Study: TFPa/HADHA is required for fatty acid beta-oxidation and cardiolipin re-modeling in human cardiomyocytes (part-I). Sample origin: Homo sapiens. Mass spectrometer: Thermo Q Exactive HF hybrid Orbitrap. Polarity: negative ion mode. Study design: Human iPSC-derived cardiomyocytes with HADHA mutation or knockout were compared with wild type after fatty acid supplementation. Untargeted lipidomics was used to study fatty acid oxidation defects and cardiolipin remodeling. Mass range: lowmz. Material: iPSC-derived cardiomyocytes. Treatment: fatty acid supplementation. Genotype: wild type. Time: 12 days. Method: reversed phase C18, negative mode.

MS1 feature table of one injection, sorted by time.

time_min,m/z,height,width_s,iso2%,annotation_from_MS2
7.31,100.932,6.7e6,6,-,
7.35,100.932,7.4e6,2,-,
7.35,115.920,1.9e6,4,-,
7.35,146.965,1.2e6,7,-,
7.36,127.000,1.7e6,7,-,
7.41,115.919,1.6e6,2,-,
7.42,100.932,6.7e6,4,-,
7.44,100.932,6.3e6,3,-,
7.48,706.637,1.2e7,5,13,
7.48,692.621,9.6e6,5,11,C43H82NO5-
7.48,682.592,6.5e6,6,-,
7.48,709.611,4.8e6,6,12,
7.48,806.598,2.9e6,6,25,
7.48,127.000,2.1e6,14,-,
7.50,100.932,6.7e6,6,-,
7.50,680.621,5.4e6,4,13,C40H79NO3 [M+CH3COO]-
7.50,683.595,5.0e6,6,-,
7.50,666.605,3.9e6,4,10,C41H80NO5-
7.50,656.576,3.1e6,5,33,
7.50,115.920,1.8e6,6,-,
7.50,780.583,1.3e6,5,21,
7.54,115.920,1.7e6,3,-,
7.62,100.932,6.1e6,3,-,
7.67,100.932,6.7e6,2,-,
7.67,115.919,1.7e6,2,-,
7.72,116.927,1.3e6,8,-,
7.73,100.932,7.6e6,4,-,
7.73,115.920,1.9e6,5,-,
7.73,491.360,1.8e6,7,7,
7.79,100.932,7.1e6,6,-,
7.79,115.920,1.8e6,4,-,
7.81,115.920,1.7e6,3,-,
7.88,127.000,2.1e6,3,-,
7.90,115.920,1.8e6,5,-,
7.96,100.932,7.1e6,2,-,
7.97,479.484,3.0e6,4,7,
7.97,115.920,2.0e6,3,-,
7.97,367.244,1.7e6,36,-,
7.99,100.932,6.4e6,3,-,
7.99,127.000,2.3e6,9,-,
8.07,100.932,6.9e6,3,-,
8.07,115.920,1.7e6,5,-,
8.10,100.932,6.1e6,4,-,
8.10,115.919,1.5e6,2,-,
8.11,711.627,2.4e6,5,14,
8.11,127.000,2.2e6,9,-,
8.11,808.614,1.4e6,4,-,
8.12,684.608,3.4e6,5,36,
8.14,708.652,6.7e6,4,12,Cer 42:1;O2; C42H83NO3 [M+CH3COO]-
8.14,694.636,6.0e6,4,13,C43H84NO5-
8.16,100.932,4.6e6,3,-,
8.18,692.657,1.6e6,4,-,
8.18,678.641,1.5e6,4,10,
8.22,505.376,4.4e6,9,-,
8.22,463.328,2.5e6,8,-,
8.22,723.480,7.0e6,5,-,
8.22,358.151,1.4e6,9,7,
8.25,100.932,3.7e6,4,-,
8.25,491.360,3.5e6,15,-,
8.26,344.136,1.2e6,16,-,
8.27,449.313,1.7e6,15,8,
8.29,115.919,1.3e6,5,-,
8.30,127.000,2.4e6,4,-,
8.30,134.894,1.8e6,4,-,
8.34,115.920,1.6e6,5,-,
8.35,127.000,2.4e6,2,-,
8.39,367.244,2.0e6,15,38,
8.40,158.975,1.1e7,11,-,
8.40,100.932,7.5e6,11,-,
8.43,127.000,2.2e6,2,-,
8.45,115.920,1.8e6,10,-,
8.56,724.488,4.2e6,5,-,
8.56,506.378,1.4e6,10,7,
8.62,737.496,1.3e6,8,-,
8.63,100.932,5.1e6,7,-,
8.63,134.894,1.5e6,5,-,
8.68,100.932,7.1e6,3,-,
8.68,115.920,1.9e6,5,-,
8.72,158.975,1.1e7,9,-,
8.72,127.000,3.1e6,19,-,
8.74,100.932,7.0e6,4,-,
8.77,100.932,7.8e6,7,-,
8.77,116.927,1.2e6,5,-,
8.80,115.920,2.2e6,15,-,
8.82,863.694,1.6e6,4,22,
8.94,134.894,1.8e6,6,-,
9.01,100.932,7.3e6,6,-,
9.03,100.932,8.3e6,5,-,
9.03,116.927,1.4e6,8,-,
9.15,100.932,7.8e6,2,-,
9.15,115.920,2.0e6,12,-,
9.26,158.975,1.4e7,38,-,
9.26,100.932,8.3e6,8,-,
9.26,115.920,2.1e6,3,-,
9.43,116.927,1.3e6,12,-,
9.49,158.975,1.3e7,12,-,
9.49,116.927,1.2e6,2,-,
9.50,100.932,8.4e6,9,-,
9.56,115.920,2.3e6,7,-,
9.56,116.927,1.3e6,3,-,
